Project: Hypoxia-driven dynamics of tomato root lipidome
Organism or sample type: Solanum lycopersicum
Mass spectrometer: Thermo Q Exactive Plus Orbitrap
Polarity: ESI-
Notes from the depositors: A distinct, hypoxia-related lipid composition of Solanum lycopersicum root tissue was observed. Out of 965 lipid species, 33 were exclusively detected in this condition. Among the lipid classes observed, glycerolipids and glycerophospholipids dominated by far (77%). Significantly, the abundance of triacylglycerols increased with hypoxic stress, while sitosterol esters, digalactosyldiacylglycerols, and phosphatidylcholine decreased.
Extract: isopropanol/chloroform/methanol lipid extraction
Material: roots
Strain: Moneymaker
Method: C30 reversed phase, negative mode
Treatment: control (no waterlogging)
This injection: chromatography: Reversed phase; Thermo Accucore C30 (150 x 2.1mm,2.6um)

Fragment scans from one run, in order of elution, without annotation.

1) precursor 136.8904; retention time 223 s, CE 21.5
vs (over 60%) at m/z 136.890.
m (5 to 25%) at m/z 93.033,93.044.
w (up to 5%) at m/z 55.914,74.081,93.019.

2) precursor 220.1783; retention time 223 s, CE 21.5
vs (over 60%) at m/z 220.178.
w (up to 5%) at m/z 99.924,158.885,187.888,188.887,208.061.

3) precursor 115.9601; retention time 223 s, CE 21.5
vs (over 60%) at m/z 99.924.
m (5 to 25%) at m/z 115.961.

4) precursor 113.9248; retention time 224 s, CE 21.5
vs (over 60%) at m/z 113.925.
m (5 to 25%) at m/z 68.994,69.998,97.930.
w (up to 5%) at m/z 70.028,105.990.

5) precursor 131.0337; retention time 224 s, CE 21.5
vs (over 60%) at m/z 99.924,113.925.
m (5 to 25%) at m/z 82.055,87.044,131.034.

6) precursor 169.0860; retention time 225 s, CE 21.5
vs (over 60%) at m/z 125.096.
s (25 to 60%) at m/z 71.127,169.086.
m (5 to 25%) at m/z 53.330,71.131,79.242,79.708,115.694,150.058.

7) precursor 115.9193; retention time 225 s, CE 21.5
vs (over 60%) at m/z 115.919.
m (5 to 25%) at m/z 99.924.
w (up to 5%) at m/z 70.568.

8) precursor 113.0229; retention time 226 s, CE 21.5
vs (over 60%) at m/z 68.994.

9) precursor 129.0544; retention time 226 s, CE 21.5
vs (over 60%) at m/z 99.924.
s (25 to 60%) at m/z 85.028,97.930,129.054.

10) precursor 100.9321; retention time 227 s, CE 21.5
vs (over 60%) at m/z 100.932.
w (up to 5%) at m/z 83.929.

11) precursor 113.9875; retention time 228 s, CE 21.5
vs (over 60%) at m/z 68.994,69.998.
s (25 to 60%) at m/z 97.930.
m (5 to 25%) at m/z 87.880,113.987.

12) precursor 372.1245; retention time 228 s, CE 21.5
vs (over 60%) at m/z 99.924,327.127.
s (25 to 60%) at m/z 115.919,144.922,200.858.
m (5 to 25%) at m/z 212.910,213.918,257.313,266.038,301.926,360.962.

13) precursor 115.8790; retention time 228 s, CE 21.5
vs (over 60%) at m/z 99.924.
m (5 to 25%) at m/z 70.370.

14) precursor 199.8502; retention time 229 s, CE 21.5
vs (over 60%) at m/z 199.850.
w (up to 5%) at m/z 70.587,70.591,99.924.

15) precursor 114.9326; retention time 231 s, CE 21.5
vs (over 60%) at m/z 99.924,114.933.
m (5 to 25%) at m/z 68.994,97.930.

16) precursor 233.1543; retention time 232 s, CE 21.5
vs (over 60%) at m/z 233.154.
w (up to 5%) at m/z 70.102,70.105,188.942.

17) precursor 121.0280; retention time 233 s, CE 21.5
vs (over 60%) at m/z 69.252,121.028.
m (5 to 25%) at m/z 97.264.
w (up to 5%) at m/z 100.924,106.667.

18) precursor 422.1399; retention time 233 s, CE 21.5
vs (over 60%) at m/z 99.924,377.144.
s (25 to 60%) at m/z 115.919,144.922.
m (5 to 25%) at m/z 100.932,282.810,302.986.

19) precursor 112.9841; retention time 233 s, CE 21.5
vs (over 60%) at m/z 68.994.
m (5 to 25%) at m/z 112.984.
w (up to 5%) at m/z 70.139.

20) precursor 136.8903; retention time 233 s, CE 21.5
vs (over 60%) at m/z 136.890.
m (5 to 25%) at m/z 70.901,93.033.
w (up to 5%) at m/z 65.074,70.060,93.044,106.087,121.982,130.910.

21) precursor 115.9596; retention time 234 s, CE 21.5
vs (over 60%) at m/z 99.924.
m (5 to 25%) at m/z 115.956.

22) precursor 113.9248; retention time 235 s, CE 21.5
vs (over 60%) at m/z 113.925.
m (5 to 25%) at m/z 68.994,69.998,97.930.
w (up to 5%) at m/z 71.017.

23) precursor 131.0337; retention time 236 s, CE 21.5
vs (over 60%) at m/z 99.924,113.925.
m (5 to 25%) at m/z 70.949,70.954,87.044,131.033.

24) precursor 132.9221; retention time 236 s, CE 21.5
vs (over 60%) at m/z 115.919.
m (5 to 25%) at m/z 100.932,132.922.
w (up to 5%) at m/z 70.984,116.919.

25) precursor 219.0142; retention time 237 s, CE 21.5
vs (over 60%) at m/z 129.018.

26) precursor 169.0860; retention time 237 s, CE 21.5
vs (over 60%) at m/z 125.096.
s (25 to 60%) at m/z 169.086.
m (5 to 25%) at m/z 50.906,71.049.

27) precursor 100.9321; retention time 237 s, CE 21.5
vs (over 60%) at m/z 100.932.
w (up to 5%) at m/z 67.023.

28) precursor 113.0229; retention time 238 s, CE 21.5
vs (over 60%) at m/z 68.994.

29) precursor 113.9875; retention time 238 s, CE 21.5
vs (over 60%) at m/z 68.994,69.998.
s (25 to 60%) at m/z 97.930.
m (5 to 25%) at m/z 51.928,98.859,113.988.

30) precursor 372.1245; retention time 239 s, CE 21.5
vs (over 60%) at m/z 327.126.
s (25 to 60%) at m/z 99.924,115.919,144.922,200.858,212.910.
m (5 to 25%) at m/z 56.026,100.932,124.065,213.918,224.887.

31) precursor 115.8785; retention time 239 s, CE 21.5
vs (over 60%) at m/z 99.924.
m (5 to 25%) at m/z 115.882.

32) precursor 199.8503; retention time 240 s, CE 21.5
vs (over 60%) at m/z 199.850.
w (up to 5%) at m/z 69.517,69.521,99.924.

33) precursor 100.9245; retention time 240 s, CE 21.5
vs (over 60%) at m/z 100.924,100.932.
s (25 to 60%) at m/z 99.924.
w (up to 5%) at m/z 100.903,100.964.

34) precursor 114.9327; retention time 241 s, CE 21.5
vs (over 60%) at m/z 99.924,114.933.
m (5 to 25%) at m/z 68.994,97.930.
w (up to 5%) at m/z 69.998,71.048,75.991.

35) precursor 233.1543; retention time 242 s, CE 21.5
vs (over 60%) at m/z 233.154.
w (up to 5%) at m/z 53.036,137.179,223.126.

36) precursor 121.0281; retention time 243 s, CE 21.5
vs (over 60%) at m/z 121.028.
m (5 to 25%) at m/z 70.038,70.042.

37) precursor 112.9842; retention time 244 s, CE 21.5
vs (over 60%) at m/z 68.994.
m (5 to 25%) at m/z 112.984.
w (up to 5%) at m/z 70.139.

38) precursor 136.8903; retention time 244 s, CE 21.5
vs (over 60%) at m/z 136.890.
m (5 to 25%) at m/z 70.899,70.903,93.033,93.044.
w (up to 5%) at m/z 93.039,119.988.

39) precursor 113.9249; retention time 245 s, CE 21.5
vs (over 60%) at m/z 113.925.
m (5 to 25%) at m/z 68.994,69.998,97.930.

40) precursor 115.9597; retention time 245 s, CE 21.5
vs (over 60%) at m/z 99.924.
m (5 to 25%) at m/z 115.961.

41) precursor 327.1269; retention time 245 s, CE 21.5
vs (over 60%) at m/z 327.127.
m (5 to 25%) at m/z 116.927.
w (up to 5%) at m/z 202.930,293.787.

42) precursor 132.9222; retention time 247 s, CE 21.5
vs (over 60%) at m/z 115.919.
m (5 to 25%) at m/z 100.932,132.922.
w (up to 5%) at m/z 116.920.

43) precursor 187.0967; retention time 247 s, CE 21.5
vs (over 60%) at m/z 187.097.
s (25 to 60%) at m/z 113.925,125.096.
m (5 to 25%) at m/z 97.930,98.937,99.924,142.927,159.893.
w (up to 5%) at m/z 69.956,75.045,115.919,116.927.

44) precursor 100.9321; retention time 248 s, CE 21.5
vs (over 60%) at m/z 100.932.
w (up to 5%) at m/z 83.929.

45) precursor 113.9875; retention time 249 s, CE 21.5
vs (over 60%) at m/z 68.994,69.998.
s (25 to 60%) at m/z 97.930.
m (5 to 25%) at m/z 113.987.

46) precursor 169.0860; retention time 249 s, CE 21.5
vs (over 60%) at m/z 125.096.
m (5 to 25%) at m/z 85.997,125.059,169.086.

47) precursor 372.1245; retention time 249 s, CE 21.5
vs (over 60%) at m/z 327.128.
s (25 to 60%) at m/z 99.924,115.919,144.922,200.858,212.910.
m (5 to 25%) at m/z 100.932,119.992,213.917,218.214,285.185,342.839,367.407.

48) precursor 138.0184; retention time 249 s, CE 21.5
vs (over 60%) at m/z 138.018.
m (5 to 25%) at m/z 82.933,108.020,128.907.

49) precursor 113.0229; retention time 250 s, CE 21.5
vs (over 60%) at m/z 68.994.

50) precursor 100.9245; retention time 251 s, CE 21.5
vs (over 60%) at m/z 100.924.
w (up to 5%) at m/z 83.929.

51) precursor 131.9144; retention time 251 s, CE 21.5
vs (over 60%) at m/z 115.919.
m (5 to 25%) at m/z 99.924.
w (up to 5%) at m/z 100.932.
